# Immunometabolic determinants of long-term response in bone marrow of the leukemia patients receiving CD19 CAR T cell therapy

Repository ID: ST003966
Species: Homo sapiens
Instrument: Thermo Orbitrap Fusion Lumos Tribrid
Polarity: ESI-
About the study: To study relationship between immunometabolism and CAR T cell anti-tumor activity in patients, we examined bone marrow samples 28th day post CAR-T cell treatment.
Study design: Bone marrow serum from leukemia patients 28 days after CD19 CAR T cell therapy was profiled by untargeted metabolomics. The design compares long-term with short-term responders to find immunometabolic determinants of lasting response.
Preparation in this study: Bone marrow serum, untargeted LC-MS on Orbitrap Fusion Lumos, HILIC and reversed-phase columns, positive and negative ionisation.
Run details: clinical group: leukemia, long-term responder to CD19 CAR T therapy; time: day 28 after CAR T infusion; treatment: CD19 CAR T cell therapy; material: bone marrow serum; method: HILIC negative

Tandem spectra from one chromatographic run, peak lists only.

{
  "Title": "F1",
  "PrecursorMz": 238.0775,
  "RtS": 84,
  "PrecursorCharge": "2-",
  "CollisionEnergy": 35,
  "ions": [[96.960,100],[238.077,49]]
}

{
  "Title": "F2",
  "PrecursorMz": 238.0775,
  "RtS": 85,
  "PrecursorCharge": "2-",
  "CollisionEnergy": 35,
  "ions": [[96.960,100],[223.028,4],[238.077,36]]
}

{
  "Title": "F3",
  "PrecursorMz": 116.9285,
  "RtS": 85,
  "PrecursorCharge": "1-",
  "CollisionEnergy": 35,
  "ions": [[99.925,100],[116.928,58]]
}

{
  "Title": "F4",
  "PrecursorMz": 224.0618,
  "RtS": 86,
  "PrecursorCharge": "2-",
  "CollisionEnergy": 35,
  "ions": [[96.960,100],[224.061,66],[351.162,9]]
}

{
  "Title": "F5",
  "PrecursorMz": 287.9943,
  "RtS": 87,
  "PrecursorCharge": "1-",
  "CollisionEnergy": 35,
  "ions": [[59.013,100]]
}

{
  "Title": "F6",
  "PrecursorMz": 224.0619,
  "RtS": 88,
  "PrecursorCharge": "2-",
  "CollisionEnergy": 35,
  "ions": [[96.960,100],[224.061,49],[351.162,8]]
}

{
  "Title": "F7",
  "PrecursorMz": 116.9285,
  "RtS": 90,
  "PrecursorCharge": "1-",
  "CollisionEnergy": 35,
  "ions": [[99.925,100],[116.928,56]]
}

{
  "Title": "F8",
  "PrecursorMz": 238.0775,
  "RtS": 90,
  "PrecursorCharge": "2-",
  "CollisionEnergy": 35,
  "ions": [[96.960,100],[238.077,45]]
}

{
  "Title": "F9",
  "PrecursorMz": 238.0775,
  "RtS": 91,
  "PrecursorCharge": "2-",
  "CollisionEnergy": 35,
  "ions": [[96.960,100],[223.028,8],[238.077,39]]
}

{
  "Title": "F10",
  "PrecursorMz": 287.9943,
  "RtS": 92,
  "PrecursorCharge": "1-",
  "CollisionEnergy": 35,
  "ions": [[59.013,100]]
}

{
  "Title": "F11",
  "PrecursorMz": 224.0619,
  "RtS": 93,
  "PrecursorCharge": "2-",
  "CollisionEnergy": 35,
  "ions": [[96.960,100],[224.061,62],[351.162,8]]
}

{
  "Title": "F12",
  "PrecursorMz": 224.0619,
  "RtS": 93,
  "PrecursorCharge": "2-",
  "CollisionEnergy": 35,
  "ions": [[96.960,100],[129.055,4],[224.061,49],[351.162,7]]
}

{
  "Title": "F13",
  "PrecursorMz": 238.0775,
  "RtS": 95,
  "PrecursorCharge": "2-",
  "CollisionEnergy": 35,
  "ions": [[96.960,100],[238.077,51]]
}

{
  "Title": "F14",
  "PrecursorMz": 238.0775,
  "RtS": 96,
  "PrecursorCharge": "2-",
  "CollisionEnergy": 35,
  "ions": [[96.960,100],[223.028,5],[238.077,40]]
}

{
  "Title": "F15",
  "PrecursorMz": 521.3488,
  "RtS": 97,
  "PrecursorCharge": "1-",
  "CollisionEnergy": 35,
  "ions": [[129.055,100]]
}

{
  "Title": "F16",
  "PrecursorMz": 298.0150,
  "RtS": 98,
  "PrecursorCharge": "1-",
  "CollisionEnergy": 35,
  "ions": [[59.013,56],[78.959,12],[79.957,13],[126.949,18],[143.952,22],[151.021,14],[168.959,27],[183.011,68],[184.015,20],[196.990,47],[197.028,11],[211.006,27],[213.994,11],[226.029,29],[235.206,11],[237.994,10],[239.001,100],[249.161,9],[255.113,9],[264.213,10],[295.179,9],[298.013,26]]
}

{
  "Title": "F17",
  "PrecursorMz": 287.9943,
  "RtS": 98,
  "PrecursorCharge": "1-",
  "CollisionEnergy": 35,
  "ions": [[59.013,100]]
}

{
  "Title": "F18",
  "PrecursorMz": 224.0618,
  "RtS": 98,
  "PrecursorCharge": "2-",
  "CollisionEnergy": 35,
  "ions": [[96.960,100],[224.061,56],[351.162,8]]
}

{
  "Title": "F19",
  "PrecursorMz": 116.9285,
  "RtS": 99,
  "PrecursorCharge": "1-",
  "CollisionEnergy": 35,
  "ions": [[99.925,100],[116.928,58]]
}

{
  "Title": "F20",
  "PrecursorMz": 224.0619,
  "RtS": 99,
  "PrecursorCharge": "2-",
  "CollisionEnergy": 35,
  "ions": [[96.960,100],[129.055,6],[224.061,48],[351.163,7]]
}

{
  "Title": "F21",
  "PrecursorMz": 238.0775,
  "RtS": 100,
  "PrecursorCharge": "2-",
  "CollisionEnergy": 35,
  "ions": [[96.960,100],[238.077,48]]
}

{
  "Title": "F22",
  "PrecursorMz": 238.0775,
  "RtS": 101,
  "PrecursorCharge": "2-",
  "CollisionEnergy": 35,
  "ions": [[96.960,100],[223.027,7],[238.077,36]]
}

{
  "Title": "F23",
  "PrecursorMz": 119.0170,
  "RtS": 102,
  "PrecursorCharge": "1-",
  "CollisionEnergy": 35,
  "ions": [[59.013,100]]
}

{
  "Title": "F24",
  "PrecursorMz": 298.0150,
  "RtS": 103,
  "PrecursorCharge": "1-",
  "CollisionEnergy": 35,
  "ions": [[55.017,11],[59.013,71],[62.940,11],[78.959,13],[143.952,21],[151.021,15],[167.016,13],[168.959,30],[183.011,83],[184.016,28],[185.023,15],[195.983,14],[196.990,58],[201.998,14],[209.107,11],[211.006,36],[212.107,11],[213.993,18],[226.030,37],[232.211,10],[239.001,100],[298.014,32]]
}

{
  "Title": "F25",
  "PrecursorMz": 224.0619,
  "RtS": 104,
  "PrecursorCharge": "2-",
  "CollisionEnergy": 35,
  "ions": [[96.960,100],[224.061,60],[351.162,8]]
}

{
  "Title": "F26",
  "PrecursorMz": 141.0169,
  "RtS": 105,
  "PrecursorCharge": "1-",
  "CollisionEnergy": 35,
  "ions": [[59.013,100]]
}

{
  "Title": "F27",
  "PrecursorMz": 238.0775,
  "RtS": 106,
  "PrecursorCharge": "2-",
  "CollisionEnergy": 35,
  "ions": [[96.960,100],[238.077,47]]
}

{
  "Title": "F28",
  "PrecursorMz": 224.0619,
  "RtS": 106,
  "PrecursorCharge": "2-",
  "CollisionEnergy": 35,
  "ions": [[96.960,100],[129.055,10],[224.061,47],[351.162,6]]
}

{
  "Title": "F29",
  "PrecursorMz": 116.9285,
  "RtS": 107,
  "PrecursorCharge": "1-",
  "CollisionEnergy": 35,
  "ions": [[99.925,100],[116.928,58]]
}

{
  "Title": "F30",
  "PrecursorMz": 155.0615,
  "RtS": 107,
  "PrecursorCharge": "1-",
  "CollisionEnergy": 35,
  "ions": [[59.013,100]]
}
